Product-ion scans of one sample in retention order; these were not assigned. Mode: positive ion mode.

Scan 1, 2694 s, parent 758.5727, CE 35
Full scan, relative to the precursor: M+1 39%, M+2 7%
378.1419 | 8
426.2225 | 7
478.1500 | 22
478.7545 | 9
496.3195 | 24
502.4976 | 49
514.9603 | 8
520.0428 | 10
573.2665 | 8
586.4838 | 6
616.4659 | 14
617.4324 | 100
674.4669 | 7
681.3451 | 7
711.2198 | 12
715.3900 | 20
739.7081 | 12
740.4279 | 38

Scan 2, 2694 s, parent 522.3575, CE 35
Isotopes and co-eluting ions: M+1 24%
184.0198 | 35
504.4016 | 100

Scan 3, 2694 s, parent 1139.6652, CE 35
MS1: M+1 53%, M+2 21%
1081.5823 | 100
1082.6256 | 5
1121.5795 | 35

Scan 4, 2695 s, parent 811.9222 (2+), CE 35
666.3041 | 5
666.9510 | 11
680.1691 | 19
680.9429 | 39
722.7388 | 5
723.5073 | 12
736.6729 | 37
737.4633 | 100
789.0374 | 23
794.5001 | 8
802.4413 | 6
1066.4647 | 6
1067.5741 | 6
1164.4749 | 5
1165.5276 | 13
1166.5116 | 16
1222.6305 | 4
1223.5049 | 7

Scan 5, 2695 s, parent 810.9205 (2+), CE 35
665.9783 | 25
680.1442 | 82
722.6563 | 22
727.6022 | 6
736.3685 | 100
737.0081 | 67
788.0732 | 27
788.9865 | 5
793.1616 | 12
793.8742 | 6
801.7078 | 5
994.3436 | 6
1065.4139 | 13
1066.4719 | 7
1164.5042 | 32
1165.5580 | 17
1221.5468 | 11
1222.5774 | 7

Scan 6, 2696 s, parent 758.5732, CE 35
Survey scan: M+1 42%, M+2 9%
281.0239 | 12
306.3422 | 8
398.4091 | 14
437.4226 | 5
496.3995 | 67
502.1746 | 84
518.5003 | 6
520.4401 | 11
543.4869 | 14
573.7582 | 18
599.5617 | 7
616.3063 | 33
617.4689 | 100
668.2374 | 7
697.2521 | 9
716.4557 | 7
728.0061 | 11
740.1915 | 9

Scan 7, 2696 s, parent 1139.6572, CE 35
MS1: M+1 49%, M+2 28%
1010.4636 | 4
1053.5341 | 3
1081.5680 | 100
1121.5520 | 38

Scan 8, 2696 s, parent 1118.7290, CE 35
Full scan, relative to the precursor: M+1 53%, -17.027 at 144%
496.4062 | 16
610.4084 | 53
665.1377 | 9
751.0276 | 9
777.4250 | 16
790.2805 | 7
827.2217 | 17
859.2960 | 20
908.2748 | 9
960.4126 | 9
987.7175 | 100
1091.8945 | 9
1100.6400 | 24
1101.4166 | 6

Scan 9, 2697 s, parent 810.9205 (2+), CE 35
665.8113 | 9
666.4385 | 7
680.0163 | 56
680.9375 | 5
722.6642 | 11
727.9775 | 4
736.5498 | 100
737.4313 | 8
787.8009 | 10
788.4820 | 10
793.1901 | 9
994.4068 | 5
1065.4678 | 7
1066.5156 | 4
1164.4781 | 19
1165.4539 | 9
1221.4302 | 8
1222.4495 | 5

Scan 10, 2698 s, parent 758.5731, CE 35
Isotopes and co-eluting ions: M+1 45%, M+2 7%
259.3112 | 4
428.8047 | 5
443.4542 | 4
445.3059 | 5
478.2309 | 16
496.0950 | 9
502.4493 | 16
559.1172 | 18
573.3148 | 25
575.4622 | 7
590.6534 | 26
594.5825 | 7
617.4456 | 100
618.2715 | 7
660.8037 | 9
695.9563 | 13
729.5900 | 6
740.8254 | 8

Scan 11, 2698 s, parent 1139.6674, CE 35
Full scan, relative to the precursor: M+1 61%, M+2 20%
1010.5009 | 5
1053.5569 | 4
1081.5200 | 100
1082.6062 | 4
1121.5875 | 37

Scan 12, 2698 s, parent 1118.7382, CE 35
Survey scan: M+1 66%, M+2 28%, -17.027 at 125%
496.3842 | 69
497.7052 | 100
524.0404 | 15
609.3605 | 18
783.0759 | 32
962.3268 | 80
1047.6434 | 71
1087.9307 | 56

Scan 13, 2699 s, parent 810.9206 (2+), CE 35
665.7881 | 5
666.4221 | 5
680.0220 | 46
680.8774 | 5
722.3618 | 10
723.0189 | 5
727.6628 | 3
736.5497 | 100
737.4240 | 6
788.0612 | 15
793.2377 | 8
994.4471 | 3
1065.4268 | 7
1066.4070 | 3
1164.5139 | 13
1165.4907 | 11
1221.4722 | 6
1222.5675 | 4

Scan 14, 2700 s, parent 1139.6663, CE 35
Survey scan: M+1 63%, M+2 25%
1010.5366 | 3
1053.6160 | 3
1081.5148 | 100
1082.6987 | 3
1121.5554 | 43

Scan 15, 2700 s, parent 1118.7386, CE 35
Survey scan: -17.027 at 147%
446.4993 | 33
496.4789 | 51
665.4613 | 31
764.4318 | 22
836.4824 | 24
957.7682 | 23
987.4272 | 36
989.5599 | 100
1020.6831 | 15
1072.9742 | 28
1074.5764 | 18
1087.1244 | 54
1091.5887 | 82
1099.9064 | 75
1101.0664 | 30

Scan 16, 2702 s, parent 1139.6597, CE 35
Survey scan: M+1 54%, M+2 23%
1010.5366 | 4
1081.5391 | 100
1082.6196 | 4
1111.5364 | 3
1121.5607 | 39

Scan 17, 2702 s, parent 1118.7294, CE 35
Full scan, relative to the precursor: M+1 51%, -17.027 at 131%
746.4388 | 19
754.4882 | 57
830.8357 | 11
836.2334 | 74
838.2286 | 76
848.5477 | 14
937.0756 | 17
956.4880 | 86
980.6970 | 35
1008.6587 | 25
1030.8492 | 66
1064.5211 | 26
1100.7986 | 100

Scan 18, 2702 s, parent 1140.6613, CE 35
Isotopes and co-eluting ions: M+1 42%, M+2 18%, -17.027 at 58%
1011.6472 | 4
1081.8344 | 26
1082.6256 | 100
1083.5417 | 3
1112.5033 | 4
1122.4707 | 49

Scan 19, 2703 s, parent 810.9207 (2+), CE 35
665.9925 | 15
680.0535 | 49
680.9448 | 5
722.5234 | 11
727.5881 | 4
736.5318 | 100
737.3949 | 9
787.8322 | 9
788.5568 | 13
793.0927 | 6
794.0960 | 5
994.3650 | 4
1065.4370 | 6
1066.3972 | 4
1164.5216 | 19
1165.5464 | 10
1221.5287 | 8
1222.4999 | 4

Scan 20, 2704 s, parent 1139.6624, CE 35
1010.5563 | 4
1081.5405 | 100
1082.5223 | 3
1111.5669 | 3
1121.5447 | 39

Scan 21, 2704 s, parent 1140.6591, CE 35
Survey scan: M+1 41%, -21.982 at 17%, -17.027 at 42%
1011.6108 | 4
1081.5044 | 29
1082.5667 | 100
1112.6210 | 3
1121.7240 | 11
1122.5762 | 38

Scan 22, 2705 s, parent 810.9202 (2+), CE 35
665.8401 | 8
666.4747 | 7
679.8200 | 34
680.4525 | 32
722.2648 | 8
722.8853 | 8
727.7039 | 6
736.5294 | 100
737.3961 | 12
788.1092 | 16
793.4274 | 9
994.4800 | 4
1065.3928 | 6
1066.4780 | 4
1164.5166 | 20
1165.5565 | 10
1221.5026 | 7
1222.5583 | 5

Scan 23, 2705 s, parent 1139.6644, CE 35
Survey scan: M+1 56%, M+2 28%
1010.4918 | 3
1053.5942 | 3
1081.5724 | 100
1082.5319 | 4
1121.5730 | 40

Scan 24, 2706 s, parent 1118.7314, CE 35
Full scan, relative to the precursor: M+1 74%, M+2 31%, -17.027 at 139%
458.2997 | 19
496.4770 | 46
508.2703 | 49
601.4886 | 11
732.5690 | 73
781.3206 | 27
832.8085 | 16
836.2859 | 30
857.1486 | 8
925.8861 | 27
982.2045 | 87
1032.9133 | 37
1091.8064 | 100

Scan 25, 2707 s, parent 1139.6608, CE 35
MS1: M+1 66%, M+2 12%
1010.4109 | 3
1053.5715 | 3
1081.5398 | 100
1121.5566 | 39

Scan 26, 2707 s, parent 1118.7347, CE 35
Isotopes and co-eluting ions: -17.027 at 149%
496.4738 | 49
526.2377 | 65
610.4973 | 72
789.4587 | 49
836.4373 | 57
962.2139 | 28
977.9089 | 63
979.6528 | 11
989.0029 | 45
1101.2388 | 100

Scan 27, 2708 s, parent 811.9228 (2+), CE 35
666.6390 | 11
680.1044 | 23
680.8883 | 48
722.7234 | 7
723.4225 | 11
728.6270 | 8
736.6507 | 36
737.4212 | 100
788.9899 | 25
794.0043 | 11
802.5913 | 8
1066.4438 | 6
1067.4773 | 7
1164.4783 | 5
1165.5867 | 14
1166.5605 | 15
1222.4187 | 4
1223.5300 | 8

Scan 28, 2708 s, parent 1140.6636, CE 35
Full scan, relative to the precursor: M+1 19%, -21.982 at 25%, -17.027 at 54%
1010.4290 | 4
1011.4883 | 5
1053.6073 | 3
1081.6017 | 80
1082.5922 | 100
1121.6304 | 29
1122.5765 | 44

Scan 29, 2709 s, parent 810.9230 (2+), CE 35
308.3022 | 4
666.0610 | 15
680.0793 | 51
680.8905 | 7
722.5197 | 12
727.6196 | 5
736.5638 | 100
737.3961 | 12
787.8969 | 11
788.6078 | 11
793.2339 | 8
793.9661 | 3
1065.4666 | 6
1066.5674 | 4
1164.5276 | 15
1165.4653 | 9
1221.5601 | 9
1222.6294 | 6

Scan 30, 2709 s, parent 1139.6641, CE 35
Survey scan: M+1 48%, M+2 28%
1010.5032 | 4
1053.6345 | 4
1081.5571 | 100
1082.5724 | 3
1121.5535 | 40

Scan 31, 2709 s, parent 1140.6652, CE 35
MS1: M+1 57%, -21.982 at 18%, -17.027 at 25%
1011.5312 | 5
1054.6008 | 3
1081.7393 | 35
1082.6304 | 100
1112.5499 | 3
1121.7209 | 11
1122.5830 | 42

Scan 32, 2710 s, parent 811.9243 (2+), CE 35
666.9445 | 13
680.2806 | 32
681.0045 | 35
723.2964 | 13
728.6810 | 7
736.7213 | 30
737.4789 | 100
788.9938 | 24
793.7430 | 6
794.4863 | 8
802.5919 | 5
1066.5070 | 4
1067.4863 | 5
1164.5302 | 6
1165.5736 | 10
1166.4731 | 15
1222.6418 | 5
1223.5295 | 6

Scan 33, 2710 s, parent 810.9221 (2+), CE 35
666.0467 | 11
680.0602 | 49
680.9025 | 5
722.6765 | 11
727.6324 | 6
736.5767 | 100
737.3909 | 14
787.8664 | 12
788.6890 | 6
793.1146 | 8
794.1158 | 4
994.4732 | 3
1065.4801 | 8
1066.5503 | 3
1164.5879 | 14
1165.5847 | 11
1221.5280 | 9
1222.6169 | 3

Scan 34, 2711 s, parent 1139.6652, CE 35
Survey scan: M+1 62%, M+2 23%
1010.5430 | 4
1053.5232 | 3
1081.5710 | 100
1082.5482 | 4
1111.5787 | 3
1121.5664 | 37

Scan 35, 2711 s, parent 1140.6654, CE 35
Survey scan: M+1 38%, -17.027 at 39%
1011.5950 | 4
1081.5298 | 43
1082.5682 | 100
1121.5765 | 16
1122.5764 | 41

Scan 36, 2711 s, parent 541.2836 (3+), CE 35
491.3172 | 23
497.6930 | 5
509.6918 | 18
525.4282 | 9
526.0887 | 4
582.8574 | 4
679.8961 | 5
736.3121 | 100
736.9131 | 65

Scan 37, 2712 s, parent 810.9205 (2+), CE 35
666.0654 | 24
679.8152 | 46
680.4694 | 41
722.3782 | 13
722.9941 | 12
736.2953 | 100
736.9603 | 86
788.0623 | 29
789.0080 | 6
793.3773 | 10
994.3862 | 6
1065.5208 | 12
1066.4333 | 6
1164.5188 | 29
1165.5986 | 14
1166.5785 | 5
1221.5293 | 10
1222.6204 | 8

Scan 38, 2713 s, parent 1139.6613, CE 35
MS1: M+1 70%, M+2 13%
1010.5006 | 4
1081.5537 | 100
1082.5752 | 4
1121.5771 | 35

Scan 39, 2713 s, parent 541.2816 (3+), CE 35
491.3052 | 12
497.6849 | 3
509.6705 | 10
525.6479 | 5
680.0128 | 4
736.5072 | 100

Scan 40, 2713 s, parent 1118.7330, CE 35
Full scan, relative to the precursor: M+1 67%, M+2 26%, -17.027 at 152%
496.4484 | 21
781.8569 | 78
791.4814 | 100
820.3141 | 58
834.8628 | 13
836.8271 | 7
840.0256 | 90
850.3782 | 53
962.5432 | 8
988.5405 | 49
1003.8113 | 37
1008.5350 | 11
1061.9838 | 27
1090.3838 | 14

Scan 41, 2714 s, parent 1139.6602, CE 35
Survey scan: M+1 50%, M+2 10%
1010.5060 | 3
1053.4880 | 3
1081.5115 | 100
1111.6655 | 3
1121.5895 | 37

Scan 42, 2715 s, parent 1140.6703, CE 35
1011.6477 | 5
1054.5437 | 4
1081.5607 | 42
1082.5820 | 100
1112.6570 | 3
1121.6494 | 15
1122.6077 | 37

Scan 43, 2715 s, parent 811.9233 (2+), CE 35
666.2529 | 9
666.9638 | 13
680.1738 | 25
680.9325 | 47
723.2515 | 16
728.5278 | 8
736.7286 | 38
737.4852 | 100
788.8411 | 25
789.5337 | 8
794.1187 | 14
802.7051 | 8
1066.4260 | 6
1067.4661 | 6
1165.5576 | 12
1166.5272 | 19
1167.4705 | 6
1223.5364 | 7

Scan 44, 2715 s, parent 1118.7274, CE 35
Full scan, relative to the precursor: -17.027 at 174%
478.3383 | 35
496.4750 | 40
504.5649 | 87
530.4285 | 45
596.0582 | 65
610.2825 | 27
747.6225 | 62
779.1992 | 61
795.2750 | 100
796.0918 | 75
844.1859 | 55
910.4037 | 70
1005.8103 | 48
1021.2844 | 64
1076.0967 | 53
1082.7991 | 92
1091.6487 | 51
1100.1873 | 42

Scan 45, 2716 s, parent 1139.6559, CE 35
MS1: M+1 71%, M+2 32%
1010.4658 | 5
1081.5835 | 100
1082.6497 | 3
1121.5820 | 41

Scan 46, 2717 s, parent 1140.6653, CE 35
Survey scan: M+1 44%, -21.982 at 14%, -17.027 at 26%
1010.5103 | 4
1011.5387 | 4
1054.6051 | 3
1081.5719 | 80
1082.5986 | 100
1121.5912 | 29
1122.5897 | 39

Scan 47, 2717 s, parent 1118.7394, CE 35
455.1962 | 28
496.4118 | 100
601.7048 | 36
689.6213 | 28
971.9675 | 15
979.1975 | 31
1037.3867 | 19
1082.7432 | 41
1089.6481 | 35

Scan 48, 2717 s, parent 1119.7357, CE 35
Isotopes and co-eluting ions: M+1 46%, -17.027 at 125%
496.2544 | 46
497.2314 | 45
575.4934 | 32
661.4674 | 14
729.1567 | 20
763.6561 | 40
839.5248 | 58
918.0864 | 17
943.3928 | 21
968.1543 | 82
1057.1647 | 71
1075.7228 | 70
1091.7025 | 25
1099.1240 | 100

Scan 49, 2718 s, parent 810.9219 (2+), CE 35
665.7788 | 9
666.5032 | 12
679.7852 | 44
680.4717 | 37
722.4414 | 11
723.0624 | 8
727.6712 | 6
736.2969 | 100
736.9338 | 77
788.1303 | 29
793.1987 | 15
994.3773 | 5
1065.4554 | 11
1066.4222 | 7
1164.4657 | 28
1165.5435 | 16
1221.4954 | 12
1222.5342 | 8

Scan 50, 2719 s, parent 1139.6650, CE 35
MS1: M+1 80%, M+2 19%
1010.4435 | 3
1053.5223 | 3
1081.5397 | 100
1082.5142 | 3
1121.5854 | 35

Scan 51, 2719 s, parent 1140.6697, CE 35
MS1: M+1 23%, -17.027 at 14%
1011.5416 | 4
1081.4902 | 36
1082.5298 | 100
1121.6382 | 13
1122.6101 | 37

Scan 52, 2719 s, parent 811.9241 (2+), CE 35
666.1053 | 6
666.9866 | 8
680.1939 | 17
680.9360 | 32
723.2476 | 9
728.6457 | 6
736.2958 | 10
737.3488 | 100
738.4047 | 5
788.9709 | 19
794.1803 | 12
1065.5526 | 4
1067.4238 | 6
1164.5968 | 7
1165.5754 | 7
1166.4813 | 13
1167.5984 | 5
1223.6189 | 8

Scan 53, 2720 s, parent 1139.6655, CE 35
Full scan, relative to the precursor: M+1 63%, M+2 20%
1010.4758 | 4
1081.5823 | 100
1121.5557 | 39

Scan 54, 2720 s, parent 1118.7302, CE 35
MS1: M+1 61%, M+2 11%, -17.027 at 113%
335.3073 | 47
419.4224 | 29
503.5532 | 59
552.3675 | 100
630.4910 | 18
648.4475 | 79
763.3308 | 22
807.9821 | 32
932.4553 | 67
948.8424 | 64
984.4116 | 81
1021.5841 | 78
1059.7384 | 24
1073.9227 | 82
1092.0413 | 53

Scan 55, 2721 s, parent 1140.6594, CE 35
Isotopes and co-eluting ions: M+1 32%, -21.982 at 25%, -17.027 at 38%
1011.6370 | 5
1054.5962 | 3
1081.6084 | 58
1082.5857 | 100
1112.5757 | 3
1121.6436 | 19
1122.6033 | 43

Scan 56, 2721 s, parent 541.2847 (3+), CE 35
491.3180 | 12
497.8393 | 4
509.7360 | 10
525.5766 | 6
582.8344 | 3
680.1506 | 5
736.5259 | 100

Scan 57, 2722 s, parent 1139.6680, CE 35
1010.5178 | 4
1081.5283 | 100
1111.5677 | 4
1121.5750 | 38

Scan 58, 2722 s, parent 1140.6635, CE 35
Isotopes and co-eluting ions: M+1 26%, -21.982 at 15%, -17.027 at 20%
1010.5227 | 4
1011.5559 | 3
1053.6434 | 3
1081.5334 | 100
1082.5861 | 88
1121.5603 | 37
1122.5804 | 38

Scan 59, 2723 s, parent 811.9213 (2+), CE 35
666.7343 | 9
680.5911 | 52
681.4096 | 10
722.7809 | 6
723.5248 | 13
728.6618 | 7
737.1654 | 100
737.9644 | 24
788.9592 | 24
793.8164 | 4
794.5864 | 9
802.7094 | 6
1066.5753 | 4
1164.5576 | 5
1165.5912 | 9
1166.5050 | 15
1222.6118 | 5
1223.5518 | 6

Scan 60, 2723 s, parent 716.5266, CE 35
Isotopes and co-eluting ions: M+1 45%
575.4039 | 100

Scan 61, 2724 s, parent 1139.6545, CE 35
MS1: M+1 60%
1010.4908 | 4
1081.5641 | 100
1121.5747 | 41

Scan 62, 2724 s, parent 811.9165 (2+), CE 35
665.9793 | 5
666.9139 | 10
680.2310 | 24
680.9797 | 37
723.4730 | 8
728.1381 | 5
737.2057 | 100
738.0079 | 15
789.0469 | 24
794.0060 | 11
996.5403 | 4
1066.4480 | 4
1067.5396 | 4
1164.5387 | 5
1165.6290 | 13
1166.5417 | 12
1222.5586 | 4
1223.5671 | 7

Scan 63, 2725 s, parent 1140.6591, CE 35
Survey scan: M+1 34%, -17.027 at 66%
1011.6504 | 4
1054.6498 | 4
1081.7034 | 70
1082.6110 | 100
1112.5999 | 3
1121.7123 | 26
1122.6350 | 42

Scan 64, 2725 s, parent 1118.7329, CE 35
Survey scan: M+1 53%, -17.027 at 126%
387.1288 | 38
549.2924 | 16
609.4904 | 67
666.2837 | 12
667.4893 | 9
679.8021 | 32
724.9440 | 62
761.7043 | 100
806.5000 | 32
821.5563 | 26
838.3510 | 12
908.4349 | 28
989.7631 | 39
1008.2362 | 24
1059.3606 | 31
1068.5557 | 49
1089.5378 | 14
1091.5499 | 71

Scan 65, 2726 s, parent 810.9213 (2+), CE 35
665.9825 | 24
679.9943 | 79
680.8491 | 11
722.5045 | 18
727.5829 | 8
736.3483 | 100
736.9720 | 84
788.0541 | 26
792.9800 | 9
793.7368 | 10
801.5994 | 6
994.3646 | 6
1065.4875 | 10
1066.5022 | 6
1164.4818 | 28
1165.5643 | 14
1221.4955 | 15
1222.5857 | 7

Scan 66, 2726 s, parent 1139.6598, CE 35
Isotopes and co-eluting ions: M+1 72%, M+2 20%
1010.4966 | 5
1053.5875 | 3
1081.5557 | 100
1082.5251 | 4
1121.5811 | 40

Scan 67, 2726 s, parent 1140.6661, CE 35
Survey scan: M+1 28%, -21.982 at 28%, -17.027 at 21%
1011.5361 | 3
1082.5259 | 100
1122.5422 | 40

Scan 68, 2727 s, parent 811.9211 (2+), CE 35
666.1763 | 8
666.9631 | 12
680.1430 | 21
680.9734 | 43
723.3797 | 9
728.9424 | 4
736.6990 | 27
737.5550 | 100
788.9962 | 26
794.1419 | 9
1066.5596 | 5
1067.4958 | 4
1164.4832 | 5
1165.5133 | 10
1166.5481 | 13
1167.4988 | 5
1222.5908 | 4
1223.4625 | 7

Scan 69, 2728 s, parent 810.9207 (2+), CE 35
665.8515 | 16
666.5163 | 12
680.0224 | 75
680.8795 | 9
722.3492 | 22
723.0092 | 15
727.6209 | 15
736.2931 | 100
736.9752 | 100
788.0671 | 26
793.4551 | 9
994.4211 | 8
1065.4563 | 13
1066.4254 | 8
1164.5006 | 32
1165.5051 | 19
1221.4677 | 12
1222.4336 | 7

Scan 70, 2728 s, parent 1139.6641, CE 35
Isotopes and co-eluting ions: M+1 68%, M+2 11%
1010.5190 | 4
1053.5583 | 3
1081.5177 | 100
1082.5929 | 4
1121.5759 | 36

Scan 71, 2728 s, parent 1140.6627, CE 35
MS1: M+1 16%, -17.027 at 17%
1010.5707 | 3
1011.6154 | 4
1081.5842 | 51
1082.5483 | 100
1121.5562 | 21
1122.5522 | 40

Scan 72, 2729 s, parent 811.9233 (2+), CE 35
666.6806 | 26
680.1733 | 25
680.9570 | 62
722.8221 | 11
723.5358 | 15
728.3217 | 6
736.6343 | 32
737.3344 | 100
737.9608 | 32
789.0493 | 26
793.8406 | 11
794.5469 | 11
1066.5007 | 7
1067.5178 | 6
1164.7500 | 9
1165.6776 | 16
1166.5286 | 17
1223.6354 | 8

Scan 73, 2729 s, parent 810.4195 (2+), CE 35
666.0294 | 12
680.0425 | 48
680.9951 | 6
722.5923 | 16
727.7073 | 4
736.5545 | 100
737.4051 | 12
788.1017 | 19
793.2286 | 6
793.9280 | 4
801.6022 | 4
994.4445 | 3
1065.4241 | 5
1066.4214 | 4
1164.4897 | 15
1165.5266 | 9
1221.5631 | 6
1222.5853 | 4

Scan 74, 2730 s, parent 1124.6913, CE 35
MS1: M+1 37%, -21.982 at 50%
994.5574 | 4
995.5581 | 8
1038.5751 | 5
1065.7283 | 49
1066.6421 | 100
1067.6165 | 4
1096.6294 | 4
1105.6614 | 8
1106.6403 | 27

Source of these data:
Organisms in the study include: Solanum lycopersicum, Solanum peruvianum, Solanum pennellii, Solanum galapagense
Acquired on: LTQ-FT (Thermo Fisher Scientific)
Sample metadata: tissue: fruit; cultivar: LA1408; organism: Solanum galapagense
Dataset: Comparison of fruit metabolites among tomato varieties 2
